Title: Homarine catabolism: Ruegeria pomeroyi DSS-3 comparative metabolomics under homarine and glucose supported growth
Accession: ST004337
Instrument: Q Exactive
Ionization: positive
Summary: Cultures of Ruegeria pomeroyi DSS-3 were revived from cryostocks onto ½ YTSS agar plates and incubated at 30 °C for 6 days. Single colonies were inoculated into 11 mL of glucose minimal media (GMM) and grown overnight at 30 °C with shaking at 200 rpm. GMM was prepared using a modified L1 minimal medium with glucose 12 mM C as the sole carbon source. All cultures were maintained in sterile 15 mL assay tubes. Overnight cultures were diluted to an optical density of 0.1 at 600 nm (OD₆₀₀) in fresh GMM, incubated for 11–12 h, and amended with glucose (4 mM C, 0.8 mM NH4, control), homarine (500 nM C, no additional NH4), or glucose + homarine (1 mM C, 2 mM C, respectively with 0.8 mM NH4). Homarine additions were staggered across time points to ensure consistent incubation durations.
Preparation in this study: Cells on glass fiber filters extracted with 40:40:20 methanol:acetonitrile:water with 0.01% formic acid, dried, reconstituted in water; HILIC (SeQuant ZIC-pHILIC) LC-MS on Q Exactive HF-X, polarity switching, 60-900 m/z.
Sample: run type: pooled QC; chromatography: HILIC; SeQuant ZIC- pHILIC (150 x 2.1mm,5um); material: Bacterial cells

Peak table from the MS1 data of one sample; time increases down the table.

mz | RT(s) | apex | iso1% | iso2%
304.1753 | 94 | 4.7e4 | - | -
181.1223 | 94 | 4.5e4 | - | -
376.2134 | 94 | 4.3e4 | - | -
363.2127 | 94 | 4.1e4 | - | -
109.1015 | 94 | 3.9e4 | - | -
264.1806 | 94 | 3.5e4 | - | -
257.1534 | 94 | 3.0e4 | - | -
351.2204 | 94 | 2.9e4 | - | -
366.2125 | 94 | 2.9e4 | - | -
417.7298 | 94 | 2.8e4 | - | -
226.8713 | 94 | 2.6e4 | - | -
440.2123 | 94 | 2.6e4 | - | -
251.1640 | 94 | 2.5e4 | - | -
327.1414 | 95 | 1.2e5 | - | -
293.1382 | 95 | 1.0e5 | - | -
266.1961 | 95 | 6.2e4 | - | -
211.0966 | 95 | 6.1e4 | - | -
276.1442 | 95 | 6.1e4 | - | -
95.0860 | 95 | 4.4e4 | - | -
356.1914 | 95 | 4.1e4 | - | -
386.2747 | 95 | 3.8e4 | - | -
121.1014 | 95 | 3.7e4 | - | -
150.0267 | 95 | 3.7e4 | - | -
442.2286 | 95 | 3.6e4 | - | -
396.2231 | 96 | 8.3e4 | - | -
115.0756 | 96 | 7.7e4 | - | -
310.2221 | 96 | 7.3e4 | - | -
239.1279 | 96 | 5.1e4 | - | -
474.3273 | 96 | 4.1e4 | - | -
384.2587 | 96 | 3.8e4 | - | -
211.1329 | 96 | 3.3e4 | - | -
202.1437 | 96 | 2.9e4 | - | -
277.1798 | 96 | 2.9e4 | - | -
237.1849 | 96 | 2.5e4 | - | -
340.2329 | 97 | 1.1e5 | - | -
370.2073 | 97 | 1.0e5 | - | -
199.1805 | 97 | 9.5e4 | - | -
222.1433 | 97 | 8.6e4 | - | -
296.2067 | 97 | 7.3e4 | - | -
294.1910 | 97 | 6.7e4 | - | -
123.1170 | 97 | 5.9e4 | - | -
312.1652 | 97 | 5.4e4 | - | -
91.0548 | 97 | 5.3e4 | - | -
310.1859 | 97 | 4.8e4 | - | -
327.2569 | 97 | 4.5e4 | - | -
354.2125 | 97 | 4.4e4 | - | -
398.2020 | 97 | 4.2e4 | - | -
259.1475 | 97 | 4.2e4 | - | -
89.0351 | 97 | 3.9e4 | - | -
274.1649 | 97 | 3.8e4 | - | -
234.1336 | 97 | 3.6e4 | - | -
223.1691 | 97 | 3.3e4 | - | -
225.1962 | 97 | 3.2e4 | - | -
207.1592 | 97 | 3.1e4 | - | -
216.1595 | 97 | 2.9e4 | - | -
324.1655 | 97 | 2.9e4 | - | -
250.1289 | 97 | 2.8e4 | - | -
139.1118 | 97 | 2.7e4 | - | -
90.0555 | 97 | 2.3e4 | - | -
213.1122 | 97 | 2.3e4 | - | -
106.0866 | 98 | 1.1e5 | - | -
299.1100 | 98 | 9.7e4 | - | -
322.1496 | 98 | 9.0e4 | - | -
217.1071 | 98 | 8.8e4 | - | -
277.1282 | 98 | 7.6e4 | - | -
354.1761 | 98 | 4.9e4 | - | -
259.1177 | 98 | 4.9e4 | - | -
107.0706 | 98 | 4.2e4 | - | -
164.0931 | 98 | 4.0e4 | - | -
227.1639 | 98 | 3.9e4 | - | -
416.2850 | 98 | 3.6e4 | - | -
356.2278 | 98 | 3.5e4 | - | -
193.1336 | 98 | 3.4e4 | - | -
287.1123 | 98 | 3.1e4 | - | -
185.1173 | 98 | 2.4e4 | - | -
158.1540 | 99 | 9.3e4 | - | -
205.1071 | 99 | 7.0e4 | - | -
222.1337 | 99 | 5.0e4 | - | -
173.0809 | 99 | 4.2e4 | - | -
153.0910 | 99 | 4.1e4 | - | -
370.2438 | 99 | 4.1e4 | - | -
188.1282 | 99 | 3.2e4 | - | -
87.0446 | 99 | 2.9e4 | - | -
162.1277 | 99 | 2.5e4 | - | -
169.1224 | 100 | 3.9e4 | - | -
350.1810 | 100 | 3.7e4 | - | -
237.1334 | 100 | 2.9e4 | - | -
133.0635 | 100 | 2.3e4 | - | -
327.1049 | 100 | 2.1e4 | - | -
460.2751 | 101 | 1.2e5 | - | -
340.1603 | 101 | 6.0e4 | - | -
170.1540 | 101 | 4.9e4 | - | -
191.1278 | 101 | 3.1e4 | - | -
340.1967 | 101 | 2.6e4 | - | -
233.1021 | 101 | 2.4e4 | - | -
226.1801 | 102 | 1.1e5 | - | -
229.1070 | 102 | 8.9e4 | - | -
149.0598 | 102 | 6.6e4 | - | -
280.1390 | 102 | 5.6e4 | - | -
144.1383 | 102 | 5.1e4 | - | -
342.2486 | 102 | 5.1e4 | - | -
214.1802 | 102 | 4.1e4 | - | -
254.1597 | 102 | 3.9e4 | - | -
428.2123 | 102 | 3.7e4 | - | -
477.3100 | 102 | 2.6e4 | - | -
616.4627 | 102 | 2.6e4 | - | -
175.1482 | 102 | 2.0e4 | - | -
352.1602 | 103 | 1.3e5 | - | -
180.1594 | 103 | 9.3e4 | - | -
200.1645 | 103 | 9.2e4 | - | -
282.1546 | 103 | 6.2e4 | - | -
520.3331 | 103 | 4.4e4 | - | -
328.2329 | 103 | 2.2e4 | - | -
85.0654 | 103 | 1.9e4 | - | -
109.0764 | 104 | 4.4e4 | - | -
402.2693 | 104 | 4.1e4 | - | -
372.2227 | 104 | 4.0e4 | - | -
139.0866 | 104 | 2.9e4 | - | -
264.1443 | 104 | 2.6e4 | - | -
312.2017 | 104 | 2.3e4 | - | -
197.1731 | 104 | 2.3e4 | - | -
282.1909 | 105 | 6.4e4 | - | -
328.1966 | 105 | 5.8e4 | - | -
416.2482 | 105 | 4.3e4 | - | -
604.2442 | 105 | 3.4e4 | - | -
193.1588 | 105 | 2.5e4 | - | -
140.1070 | 105 | 3.2e4 | - | -
310.1496 | 105 | 3.1e4 | - | -
194.1540 | 105 | 2.7e4 | - | -
179.0638 | 105 | 2.3e4 | - | -
273.2536 | 105 | 2.2e4 | - | -
476.3068 | 107 | 9.7e4 | - | -
216.1958 | 107 | 7.0e4 | - | -
198.1853 | 107 | 6.8e4 | - | -
183.1017 | 107 | 5.1e4 | - | -
383.1036 | 107 | 4.1e4 | - | -
172.1332 | 107 | 3.8e4 | - | -
149.1173 | 107 | 2.6e4 | - | -
225.1962 | 107 | 2.1e4 | - | -
103.0870 | 107 | 9.6e4 | - | -
186.1488 | 107 | 5.0e4 | - | -
210.1701 | 107 | 4.8e4 | - | -
326.1809 | 107 | 3.2e4 | - | -
184.0605 | 107 | 2.9e4 | - | -
221.1697 | 107 | 2.5e4 | - | -
120.0810 | 107 | 2.3e4 | - | -
218.1388 | 107 | 2.1e4 | - | -
130.1227 | 107 | 1.9e4 | - | -
113.0601 | 107 | 1.5e4 | - | -
193.1435 | 108 | 1.2e5 | - | -
212.1645 | 108 | 3.3e4 | - | -
158.0965 | 108 | 2.6e4 | - | -
260.1857 | 108 | 2.4e4 | - | -
124.1122 | 108 | 2.1e4 | - | -
573.2515 | 108 | 1.9e4 | - | -
141.0910 | 108 | 1.8e4 | - | -
138.0550 | 108 | 1.5e4 | - | -
302.1961 | 109 | 8.4e4 | - | -
219.0569 | 109 | 8.0e4 | - | -
268.1754 | 109 | 5.7e4 | - | -
117.0549 | 109 | 2.8e4 | - | -
202.1076 | 109 | 2.1e4 | - | -
214.1437 | 109 | 2.0e4 | - | -
246.2428 | 109 | 2.0e4 | - | -
109.0652 | 109 | 1.9e4 | - | -
267.1438 | 110 | 1.3e5 | - | -
195.0880 | 110 | 2.7e4 | - | -
327.2015 | 110 | 2.2e4 | - | -
211.1442 | 110 | 1.8e4 | - | -
151.0974 | 111 | 1.3e5 | - | -
117.0661 | 111 | 1.0e5 | - | -
190.0321 | 111 | 1.0e5 | - | -
136.0869 | 111 | 9.3e4 | - | -
84.0562 | 111 | 9.1e4 | - | -
89.0715 | 111 | 8.8e4 | - | -
87.0923 | 111 | 8.4e4 | - | -
145.0972 | 111 | 7.7e4 | - | -
156.0768 | 111 | 7.3e4 | - | -
152.0818 | 111 | 6.8e4 | - | -
100.0510 | 111 | 6.0e4 | - | -
142.0975 | 111 | 5.8e4 | - | -
126.1027 | 111 | 5.2e4 | - | -
165.1126 | 111 | 3.6e4 | - | -
135.1016 | 111 | 3.1e4 | - | -
389.2571 | 111 | 2.8e4 | - | -
238.1289 | 111 | 2.3e4 | - | -
162.1107 | 111 | 1.8e4 | - | -
141.0470 | 111 | 1.6e4 | - | -
146.1175 | 112 | 8.6e4 | - | -
207.0587 | 112 | 4.9e4 | - | -
152.1070 | 112 | 2.9e4 | - | -
394.1709 | 112 | 2.9e4 | - | -
182.1177 | 112 | 2.4e4 | - | -
86.0970 | 112 | 1.9e4 | - | -
78.9563 | 112 | 1.8e4 | - | -
270.3155 | 112 | 1.6e4 | - | -
438.3060 | 112 | 1.6e4 | - | -
246.1700 | 112 | 1.6e4 | - | -
430.2282 | 112 | 1.5e4 | - | -
296.0456 | 113 | 1.8e4 | - | -
